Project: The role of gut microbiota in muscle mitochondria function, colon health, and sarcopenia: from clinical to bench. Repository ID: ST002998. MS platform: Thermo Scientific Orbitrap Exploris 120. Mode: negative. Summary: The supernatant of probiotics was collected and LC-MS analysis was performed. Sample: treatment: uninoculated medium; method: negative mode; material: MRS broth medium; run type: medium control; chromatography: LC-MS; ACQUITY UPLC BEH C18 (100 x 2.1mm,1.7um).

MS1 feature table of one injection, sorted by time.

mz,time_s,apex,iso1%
171.0,262,6.9e5,-
506.9,262,6.2e5,-
213.0,262,6.1e5,-
601.0,262,5.2e5,-
216.0,262,3.9e5,-
155.0,262,8.3e5,-
474.2,262,3.5e5,-
359.2,263,1.2e6,-
412.9,263,9.7e5,-
318.1,263,7.5e5,-
317.1,263,5.9e5,-
457.1,263,4.2e5,-
296.0,264,1.7e6,-
475.7,264,1.2e6,-
476.2,264,8.7e5,-
292.9,264,8.6e5,-
174.9,264,8.1e5,-
680.8,264,5.0e5,-
952.4,264,3.1e5,79
473.7,264,7.8e5,-
680.3,264,4.3e5,-
205.0,264,2.2e5,-
158.9,265,4.8e5,-
507.2,265,3.1e5,-
591.1,265,2.0e5,-
628.1,266,7.3e5,-
408.2,266,4.2e5,-
331.2,266,3.5e5,-
687.3,266,2.9e5,-
531.1,266,2.8e5,-
838.4,266,1.6e5,-
335.2,266,1.4e6,-
730.8,266,1.2e6,-
547.2,266,9.1e5,-
731.3,266,6.0e5,-
433.1,266,4.3e5,-
788.9,266,4.3e5,-
637.3,267,9.3e5,34
637.8,267,7.4e5,-
333.1,267,6.0e5,-
547.7,267,5.8e5,-
660.8,267,4.9e5,-
420.2,267,4.3e5,-
341.1,267,3.4e5,-
379.1,267,3.0e5,-
700.3,267,2.7e5,-
431.1,267,2.6e5,-
611.1,267,2.3e5,-
378.2,267,2.3e5,-
938.4,267,1.7e5,-
634.8,267,1.1e5,-
375.1,268,6.7e5,-
836.9,268,5.0e5,53
837.4,268,3.9e5,-
98.0,268,2.3e5,-
746.3,268,1.6e5,-
717.2,268,1.6e5,-
521.2,268,1.2e6,-
600.3,268,4.5e5,-
584.3,268,3.4e5,-
436.2,268,3.3e5,47
552.3,268,3.0e5,-
513.2,268,2.1e5,-
704.3,268,1.8e5,-
422.2,268,1.6e5,-
523.2,268,1.3e5,-
579.6,268,1.2e5,-
708.8,268,1.1e5,-
548.8,269,7.1e5,-
259.0,269,2.9e5,-
535.2,269,2.3e5,-
877.9,269,2.3e5,-
423.1,269,2.0e5,-
708.3,269,1.6e5,-
681.3,269,1.6e5,-
333.5,270,9.8e5,-
668.1,270,5.5e5,-
844.9,270,4.8e5,56
549.2,270,4.3e5,-
520.2,270,3.1e5,-
626.3,270,3.0e5,49
336.1,270,2.3e5,-
334.1,270,2.2e5,-
413.7,270,1.5e5,-
497.1,270,1.1e5,-
762.3,270,1.6e6,42
762.8,270,1.3e6,-
364.2,270,8.3e5,-
519.7,270,6.4e5,46
255.2,270,5.1e5,-
559.7,270,4.4e5,-
811.3,270,4.2e5,-
845.4,270,3.3e5,-
797.4,270,2.8e5,-
796.9,270,2.4e5,-
512.2,270,1.9e5,-
646.3,270,1.9e5,-
560.2,270,1.8e5,-
610.6,270,1.7e5,-
551.3,270,1.7e5,-
462.2,270,1.7e5,-
547.8,271,6.2e5,-
394.2,271,4.3e5,-
548.3,271,4.1e5,-
586.3,271,3.6e5,60
295.0,271,2.2e5,-
801.4,271,1.9e5,-
754.3,271,1.8e5,-
345.2,271,1.4e5,-
557.3,272,5.2e5,-
333.0,272,4.8e5,-
625.3,272,3.2e5,-
741.8,272,2.8e5,-
742.3,272,1.9e5,-
492.2,272,1.8e5,-
480.2,272,1.0e5,-
757.8,272,6.5e5,41
666.8,272,6.3e5,-
758.3,272,5.9e5,-
624.8,272,5.1e5,-
426.6,272,2.9e5,-
667.1,272,2.6e5,-
242.1,272,2.6e5,-
521.7,272,2.1e5,-
779.4,272,1.9e5,-
649.8,272,8.9e4,-
85.0,273,1.2e6,-
1019.4,273,2.2e5,-
726.3,273,2.0e5,-
508.9,273,1.8e5,-
256.2,273,1.3e5,-
568.3,273,1.1e5,-
158.0,274,9.4e5,18
295.0,274,8.8e5,-
505.0,274,7.7e5,18
229.5,274,5.6e5,-
426.0,274,5.3e5,-
445.0,274,5.3e5,-
474.2,274,5.0e5,-
172.0,274,4.3e5,-
410.9,274,3.8e5,-
600.8,274,3.6e5,-
128.0,274,3.1e5,-
171.0,274,3.1e5,-
601.8,274,2.6e5,36
300.0,274,2.6e5,-
337.0,274,2.5e5,-
542.9,274,2.3e5,-
788.3,274,2.3e5,47
460.0,274,1.9e5,-
528.9,274,1.8e5,-
263.0,274,1.6e5,-
573.3,274,1.5e5,-
599.1,274,1.3e5,-
350.9,274,1.2e5,-
721.0,274,1.2e5,-
830.9,274,1.0e5,-
313.0,274,1.6e6,-
843.9,274,6.1e5,-
843.4,274,5.8e5,52
230.0,274,5.8e5,-
194.0,274,5.6e5,-
979.1,274,5.1e5,-
151.0,274,2.4e5,-
829.4,274,2.1e5,-
430.9,274,2.0e5,-
601.3,274,1.9e5,-
1018.9,274,1.9e5,-
478.1,274,1.5e5,-
178.0,274,1.5e5,-
460.9,274,1.4e5,-
269.2,274,1.3e5,-
496.6,274,1.2e5,-
814.4,274,9.7e4,-
803.3,274,9.3e4,-
389.0,274,8.3e4,-
667.3,275,9.2e5,-
667.8,275,7.9e5,-
429.0,275,5.2e5,37
628.8,275,5.1e5,53
629.3,275,3.8e5,54
446.2,275,3.6e5,-
747.8,275,3.2e5,-
781.4,275,3.0e5,53
221.0,275,2.9e5,-
632.3,275,2.4e5,-
589.3,275,2.2e5,-
632.8,275,2.0e5,-
238.1,275,1.5e5,-
373.7,275,1.3e5,-
262.0,275,1.3e5,-
901.9,276,5.2e5,-
901.4,276,5.1e5,70
467.0,276,4.2e5,-
734.3,276,1.9e5,-
977.4,276,1.9e5,-
421.1,276,6.2e5,-
466.5,276,5.2e5,-
775.3,276,2.1e5,-
666.3,276,1.8e5,-
819.9,276,1.4e5,-
665.3,276,1.1e5,-
740.9,276,8.7e4,-
823.8,276,7.1e4,-
748.3,277,3.5e5,-
717.3,277,2.3e5,-
488.2,277,1.5e5,-
598.8,277,1.4e5,-
1107.5,277,1.2e5,-
673.8,277,1.1e5,-
958.3,277,1.1e5,-
838.9,278,1.2e6,37
839.4,278,7.5e5,27
909.4,278,6.4e5,51
909.9,278,6.1e5,25
748.8,278,3.4e5,-
119.0,278,3.1e5,-
716.8,278,2.9e5,-
264.1,278,1.6e5,-
466.1,278,1.6e5,-
682.3,278,1.1e5,-
742.9,278,9.0e4,-
705.3,278,8.9e4,-
591.7,278,8.0e4,-
486.5,278,4.0e5,-
534.7,278,3.8e5,-
655.3,278,2.7e5,57
535.2,278,1.8e5,-
333.1,278,1.4e5,-
577.8,278,1.3e5,-
893.4,278,1.2e5,-
516.7,278,1.1e5,-
771.8,278,1.0e5,-
893.9,278,8.8e4,-
637.8,278,7.7e4,-
877.4,279,2.3e5,-
1017.4,279,2.3e5,-
1016.9,279,1.7e5,-
877.9,279,1.7e5,-
1024.5,279,1.6e5,-
943.4,279,1.6e5,64
374.1,279,1.5e5,-
863.9,279,1.0e5,-
740.3,279,9.3e4,-
798.8,279,8.4e4,-
890.4,279,7.3e4,-
678.7,279,5.2e4,-
802.3,280,2.8e5,-
351.6,280,2.7e5,-
486.1,280,2.3e5,-
801.7,280,2.2e5,65
948.9,280,1.5e5,-
1020.0,280,1.5e5,-
246.0,280,1.4e5,-
1106.0,280,1.3e5,-
869.9,280,1.3e5,-
815.3,280,1.2e5,-
188.1,280,1.2e5,-
767.3,280,1.1e5,-
725.6,280,9.4e4,-
945.4,280,7.9e4,-
1006.4,280,7.6e4,-
521.7,280,5.9e4,-
1052.0,280,4.0e5,-
1051.5,280,3.3e5,90
1097.0,280,2.9e5,-
1097.5,280,2.0e5,-
293.2,280,1.9e5,-
855.7,280,1.9e5,-
856.4,280,1.8e5,29
689.8,280,1.8e5,-
1020.5,280,1.7e5,-
949.4,280,1.4e5,-
159.0,280,1.3e5,-
1057.9,280,1.1e5,-
732.3,280,1.1e5,-
725.3,280,1.1e5,-
698.6,280,1.1e5,-
690.3,280,1.0e5,-
726.3,280,9.5e4,-
587.8,280,8.9e4,-
104.0,280,8.5e4,-
862.4,280,8.4e4,-
870.4,280,8.3e4,-
964.5,280,8.3e4,-
763.4,280,8.0e4,-
103.0,280,7.7e4,-
776.2,280,7.6e4,-
239.1,280,6.7e4,-
668.3,280,5.0e4,-
707.3,280,4.0e4,-
878.9,281,4.6e5,-
732.0,281,3.4e5,-
920.4,281,3.2e5,-
578.7,281,2.9e5,-
704.3,281,2.3e5,-
731.6,281,2.1e5,-
789.8,281,2.0e5,-
704.6,281,1.8e5,-
704.9,281,1.7e5,-
878.3,282,5.6e5,48
292.1,282,3.6e5,-
747.3,282,1.8e5,-
1057.4,282,1.7e5,-
1101.5,282,1.1e5,-
125.0,282,1.1e5,-
691.3,282,1.0e5,-
473.7,282,8.6e4,-
562.3,282,8.2e4,-
925.4,282,5.0e4,-
569.6,282,4.9e4,-
821.4,282,5.8e5,34
821.9,282,4.2e5,-
758.3,282,4.2e5,22
758.6,282,3.7e5,-
515.3,282,3.1e5,-
959.4,282,2.3e5,-
746.9,282,2.2e5,38
746.4,282,2.0e5,-
758.9,282,1.9e5,-
850.9,282,1.7e5,-
559.7,282,1.7e5,-
731.3,282,1.3e5,-
326.1,282,1.3e5,-
854.8,282,1.1e5,-
730.9,282,9.4e4,-
855.3,282,8.1e4,-
744.8,282,7.6e4,58
619.7,282,7.4e4,-
639.6,282,7.0e4,-
745.3,282,5.6e4,-
601.2,282,4.2e4,-
153.1,282,4.0e4,-
257.1,282,3.9e4,-
322.0,283,2.2e5,-
1092.5,283,1.6e5,-
584.2,283,6.2e4,-
764.3,283,5.9e4,-
638.7,283,5.1e4,-
717.6,284,1.5e5,-
621.8,284,1.2e5,-
785.3,284,1.1e5,-
866.9,284,9.5e4,-
622.3,284,9.0e4,-
827.9,284,8.2e4,-
1076.9,284,5.2e4,-
161.0,284,1.0e6,-
677.4,284,2.5e5,41
281.2,284,1.2e5,-
793.8,284,9.0e4,-
594.3,284,7.7e4,-
613.3,284,7.3e4,-
852.4,284,7.0e4,-
185.1,284,6.7e4,-
668.8,284,6.5e4,-
284.3,284,5.8e4,-
934.7,284,4.2e4,-
405.1,285,8.4e5,13
255.2,285,4.1e5,-
427.1,285,6.5e4,-
503.1,285,4.9e4,-
227.1,285,4.0e4,-
664.8,286,1.1e5,-
736.4,286,9.8e4,-
952.5,286,7.1e4,-
525.1,286,4.6e4,-
870.8,286,1.4e5,48
813.4,286,1.3e5,-
665.3,286,1.2e5,-
812.8,286,8.7e4,-
894.4,286,6.8e4,-
159.0,287,1.2e5,-
871.3,287,1.1e5,-
377.2,287,1.1e5,-
892.4,287,8.2e4,-
213.1,287,4.6e4,-
255.2,288,4.5e5,-
894.9,288,1.2e5,-
655.4,288,1.0e5,-
829.5,288,7.0e4,-
96.0,288,6.5e4,-
168.1,288,5.3e4,-
481.3,288,4.4e4,-
521.3,288,1.8e6,21
347.2,288,9.4e5,14
156.1,288,9.3e5,-
695.4,288,9.2e5,30
317.1,288,9.0e5,11
445.2,288,7.5e5,17
217.1,288,5.2e5,-
967.5,288,2.8e5,51
165.0,288,2.3e5,-
469.2,288,1.8e5,-
793.4,288,1.8e5,29
902.4,288,1.6e5,-
554.3,288,1.6e5,-
815.4,288,1.4e5,-
902.9,288,8.9e4,-
415.1,288,7.6e4,-
718.3,288,7.1e4,-
